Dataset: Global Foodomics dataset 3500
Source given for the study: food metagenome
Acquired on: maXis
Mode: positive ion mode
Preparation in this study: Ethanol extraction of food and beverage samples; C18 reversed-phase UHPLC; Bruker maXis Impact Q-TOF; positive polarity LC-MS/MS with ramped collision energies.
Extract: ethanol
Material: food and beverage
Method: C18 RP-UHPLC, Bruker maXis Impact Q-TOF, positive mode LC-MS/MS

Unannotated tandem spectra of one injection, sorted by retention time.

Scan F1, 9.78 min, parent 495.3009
mz,intensity
494.5701,12
495.3008,100
495.5676,5

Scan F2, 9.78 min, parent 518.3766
mz,intensity
249.0699,5
305.1299,18
306.1358,6
361.1962,100
362.1981,20
363.1961,3
417.2520,54
418.2580,16
473.3212,28
474.3219,13

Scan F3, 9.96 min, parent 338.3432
mz,intensity
86.0979,10
88.0768,46
124.9993,30
135.1194,5
153.1300,5
184.0742,100
185.0785,4
236.2376,52
237.2414,11
264.2698,18
338.3417,16

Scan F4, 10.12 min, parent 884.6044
mz,intensity
133.0852,2
184.0724,1
283.9940,1
305.9839,2
627.5308,2
884.6050,100

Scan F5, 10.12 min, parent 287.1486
mz,intensity
112.0756,3
115.0547,22
135.0444,45
143.0510,22
159.0464,8
171.0449,13
173.0614,9
201.0557,100
202.0587,14
228.8986,8
230.8937,4
232.8809,3
238.8802,3
287.1456,6

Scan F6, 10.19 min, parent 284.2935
mz,intensity
115.0554,16
115.9653,4
116.9728,6
135.0445,33
143.0497,25
151.0993,5
159.0425,6
171.0446,19
173.0631,12
201.0549,100
202.0607,6
210.8861,5
212.8820,4
230.8705,3
233.9004,4
238.8811,4
284.2957,6

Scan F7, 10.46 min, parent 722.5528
mz,intensity
383.3149,1
493.3498,1
560.4974,1
720.5257,1
722.5536,100

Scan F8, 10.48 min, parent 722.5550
mz,intensity
184.0739,3
480.3826,2
503.3756,2
539.5287,3
664.4625,3
722.5524,100

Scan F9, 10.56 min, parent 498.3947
mz,intensity
145.0867,3
172.0762,3
173.0847,5
188.1075,7
201.1158,80
202.1179,10
215.1253,3
216.1389,100
217.1427,20
218.1183,5
233.1430,8
234.1472,5
482.3617,22
483.3661,6
495.5713,10

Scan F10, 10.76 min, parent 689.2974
mz,intensity
190.9039,8
289.1834,4
299.2235,3
300.2286,6
327.2556,5
355.2804,5
377.2687,5
383.3128,11
384.3145,4
405.3002,7
521.3811,100
522.3866,40
523.3855,5
547.4771,3
687.4838,10

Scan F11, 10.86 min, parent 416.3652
mz,intensity
95.0869,3
122.0726,3
123.0812,3
150.0679,16
151.0758,100
152.0835,8
191.1074,20
192.1090,3
416.3663,27

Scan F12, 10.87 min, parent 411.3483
mz,intensity
151.0741,100
368.3847,48

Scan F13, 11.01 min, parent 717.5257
mz,intensity
289.1755,7
317.2108,7
333.2072,8
335.2200,15
336.2248,4
355.2842,6
383.3185,9
405.2999,7
461.2908,8
462.2946,5
627.4436,6
628.4308,5
629.4604,5
630.4886,4
669.4653,4
714.5010,5
715.5128,52
717.5273,100

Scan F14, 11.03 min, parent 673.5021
mz,intensity
145.0903,5
184.0728,13
211.2082,4
273.1883,6
275.2029,5
317.2013,4
319.2254,8
320.2271,4
331.2572,4
355.2879,12
383.3207,5
405.3011,4
446.3006,4
585.4457,6
670.4838,4
671.4047,4
671.4851,38
673.4996,100

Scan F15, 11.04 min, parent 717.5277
mz,intensity
289.1809,5
333.2063,8
335.2185,16
337.2381,3
383.3141,8
384.3254,4
405.2986,3
461.2901,8
464.3104,3
549.3738,5
629.4700,4
631.4832,3
669.4647,4
697.5059,3
698.5090,3
714.4963,4
715.5145,46
717.5294,100

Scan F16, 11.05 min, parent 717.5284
mz,intensity
333.2046,9
334.2083,4
335.2206,13
336.2295,4
383.3258,7
384.3232,3
405.2912,3
459.2670,4
461.2907,9
462.2890,4
549.3760,5
629.4722,6
630.4402,3
669.4677,3
697.5009,5
698.5038,4
715.5149,30
717.5263,100

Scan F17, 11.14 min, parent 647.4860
mz,intensity
265.1795,3
293.2090,18
295.2304,3
321.2441,4
327.2569,3
355.2842,11
356.2879,2
381.2997,5
419.2729,3
420.2774,2
421.2962,5
447.3051,2
521.4576,3
559.4351,8
560.4279,5
561.4561,3
645.4731,5
647.4844,100

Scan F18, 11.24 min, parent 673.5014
mz,intensity
184.0729,15
233.1163,5
261.1486,6
265.1750,9
317.2141,5
319.2247,10
355.2888,6
383.3251,5
409.3359,5
445.2829,5
549.4160,12
550.4126,5
585.4517,7
671.4858,40
673.5032,100

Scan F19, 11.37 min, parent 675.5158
mz,intensity
117.9623,4
184.0759,5
291.1950,5
293.2108,6
319.2234,7
355.2834,6
383.3170,5
417.2561,4
419.2739,7
445.2929,6
561.4571,9
585.4556,11
586.4542,5
587.4529,4
588.4699,3
673.3864,4
673.5038,94
675.5157,100

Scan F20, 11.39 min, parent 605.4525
mz,intensity
193.1205,100
194.1249,4
237.1100,39
238.1145,3
535.4349,9
536.4395,4
537.4435,2
562.4734,2
602.4481,13
603.4471,5
605.4550,53

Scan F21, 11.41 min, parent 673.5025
mz,intensity
184.0759,3
291.1948,8
293.2085,5
319.2272,8
320.2293,3
321.2448,5
355.2889,7
383.3170,6
417.2610,4
419.2776,5
445.2921,4
535.4299,6
547.4692,4
585.4522,7
586.4587,4
587.4686,3
671.4851,4
673.5020,100

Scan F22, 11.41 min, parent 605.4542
mz,intensity
193.1221,100
194.1228,9
237.1106,31
535.4363,21
536.4399,8
602.4455,21
602.5139,5
603.4512,14
605.4550,40

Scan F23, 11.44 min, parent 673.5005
mz,intensity
291.1930,6
292.1967,2
293.2097,3
319.2253,9
355.2827,4
383.3181,5
384.3146,2
409.3302,3
445.2936,3
547.4755,3
548.4735,2
561.4543,4
585.4551,9
586.4583,3
587.4594,4
613.4742,3
671.4810,5
673.5004,100

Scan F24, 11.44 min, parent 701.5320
mz,intensity
184.0728,4
291.1955,10
293.2109,7
319.2261,7
331.2608,9
409.3272,5
417.2641,7
418.2633,5
445.2917,4
535.4343,6
561.4535,5
562.4504,5
563.4276,6
611.4608,8
613.4662,6
698.5043,5
699.5166,100
701.5307,94

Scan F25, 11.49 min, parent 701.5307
mz,intensity
291.1926,2
303.2329,1
317.2108,2
319.2228,5
320.2275,2
383.3175,4
405.2963,3
445.2912,6
446.2987,2
563.4335,2
564.4095,1
587.4641,2
611.4615,4
613.4808,5
614.4802,3
699.4040,1
699.5179,31
701.5319,100

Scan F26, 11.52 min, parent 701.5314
mz,intensity
184.0732,3
301.2198,3
303.2333,3
319.2251,12
335.2610,2
383.3174,7
384.3081,3
445.2972,9
446.2933,3
563.4261,4
564.4279,2
611.4649,4
613.4811,4
614.4530,2
647.4818,2
698.4903,2
699.5182,37
701.5316,100

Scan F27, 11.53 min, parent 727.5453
mz,intensity
317.2076,5
319.2240,9
320.2252,4
397.3312,4
405.3082,5
445.2920,7
453.3929,4
561.4518,5
563.4261,23
564.4349,4
589.4473,3
613.4892,7
637.4854,3
639.4957,5
640.5088,4
724.5278,10
725.5330,40
727.5500,100

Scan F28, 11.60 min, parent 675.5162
mz,intensity
109.1032,3
184.0748,2
293.2070,13
294.2096,3
321.2408,5
322.2499,2
355.2814,3
383.3160,6
384.3251,2
409.3308,2
419.2766,6
421.2958,2
447.3075,2
559.4328,2
587.4682,8
588.4702,3
673.5007,8
675.5161,100

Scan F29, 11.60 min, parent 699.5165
mz,intensity
184.0742,3
293.2109,12
317.2099,20
319.2250,4
321.2458,3
381.3080,3
383.3187,4
397.2924,2
409.3322,6
419.2791,5
443.2799,6
444.2745,3
611.4657,6
612.4669,4
613.4764,8
639.4996,7
640.5035,4
699.5189,100

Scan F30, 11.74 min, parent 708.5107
mz,intensity
439.2047,11
495.2673,59
496.2713,19
497.2682,4
551.3296,76
552.3336,34
553.3404,5
577.4424,7
607.2825,2
607.3919,100
608.3936,39
609.4012,7
639.4946,2
663.4532,87
664.4584,43
665.4586,9
705.5582,4
708.5134,3

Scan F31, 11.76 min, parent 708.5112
mz,intensity
383.1414,1
439.2042,7
440.2093,3
495.2668,63
496.2702,20
497.2716,4
551.3290,91
552.3333,34
553.3354,5
607.2332,1
607.3911,100
608.3948,47
609.3975,10
663.4542,89
664.4577,44
665.4598,10
666.4612,2
708.5146,3

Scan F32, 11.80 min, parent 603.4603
mz,intensity
109.1027,3
137.1319,2
155.1448,2
265.2567,2
299.2200,8
321.2031,4
322.2113,2
381.3039,2
403.2813,2
409.3382,3
431.3236,3
493.4284,13
494.4272,4
515.4078,8
516.4200,3
601.4378,2
603.4585,100

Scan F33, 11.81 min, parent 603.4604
mz,intensity
135.1189,2
155.1445,5
299.2235,10
300.2259,2
321.2055,7
327.2545,2
353.2667,2
375.2538,1
381.3019,2
409.3358,6
410.3373,3
431.3099,3
432.3120,2
493.4236,11
494.4301,5
515.4119,7
516.4121,2
603.4581,100

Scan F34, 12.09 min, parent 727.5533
mz,intensity
293.2080,5
319.2254,11
445.2865,5
591.4670,6
613.4812,4
685.4213,5
725.5343,5
727.5520,100

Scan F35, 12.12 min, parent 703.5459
mz,intensity
293.2102,12
319.2195,3
321.2442,9
383.3190,2
405.3004,4
407.3152,3
411.3486,6
425.3268,2
445.2933,3
447.3093,9
587.4622,5
588.4725,2
597.4915,2
615.4977,6
616.4999,2
642.5156,2
701.5320,27
703.5479,100

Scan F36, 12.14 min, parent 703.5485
mz,intensity
293.2114,6
319.2243,3
321.2403,11
322.2444,3
383.3168,5
384.3207,2
405.3027,2
411.3489,4
447.3068,8
448.3122,2
587.4630,5
589.4874,2
593.5072,2
615.4927,6
616.4971,2
701.4708,2
701.5301,14
703.5472,100

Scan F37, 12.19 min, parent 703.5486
mz,intensity
293.2105,8
321.2396,7
383.3211,3
409.3299,3
411.3503,8
419.2768,3
447.3125,3
448.3178,2
549.4867,2
550.4907,2
577.4736,2
587.4682,3
615.4979,7
616.5015,2
617.5098,2
641.5139,2
701.5326,13
703.5489,100

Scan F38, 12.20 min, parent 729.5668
mz,intensity
83.0869,2
293.2136,4
317.2083,6
321.2388,12
323.2575,2
409.3297,5
438.3656,3
443.2818,3
447.3077,6
449.3293,3
613.4823,3
639.5142,2
641.5072,6
642.5183,2
685.4289,5
727.4647,2
727.5488,39
729.5629,100

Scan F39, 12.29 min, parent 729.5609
mz,intensity
317.2086,6
319.2287,11
321.2459,7
409.3332,7
410.3355,4
437.3668,5
447.2990,3
575.5032,4
605.4901,4
606.4793,5
641.5129,5
685.4277,3
727.5458,32
729.5664,100

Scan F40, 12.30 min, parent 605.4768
mz,intensity
127.1130,5
183.1754,3
211.2029,4
327.2578,12
349.2302,4
355.2885,6
357.2921,2
377.2664,3
383.3206,7
411.3486,10
433.3312,5
439.3786,9
440.3847,3
461.3601,6
605.4734,100

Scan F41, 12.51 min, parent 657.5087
mz,intensity
354.2794,7
383.3153,5
407.3174,8
429.2923,5
547.4562,5
591.4929,18
592.4899,8
657.5056,100

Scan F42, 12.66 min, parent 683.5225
mz,intensity
405.2950,4
406.3073,6
427.2817,5
573.4920,8
617.5119,12
618.5217,4
683.5198,100

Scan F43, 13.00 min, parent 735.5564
mz,intensity
321.2409,6
411.3535,5
457.3338,5
458.3369,6
479.3203,8
625.5176,7
647.4971,7
731.5739,6
732.5806,20
733.5918,70
735.5580,100

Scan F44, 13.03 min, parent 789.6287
mz,intensity
735.5521,5
736.5660,5
787.6080,7
789.6216,100
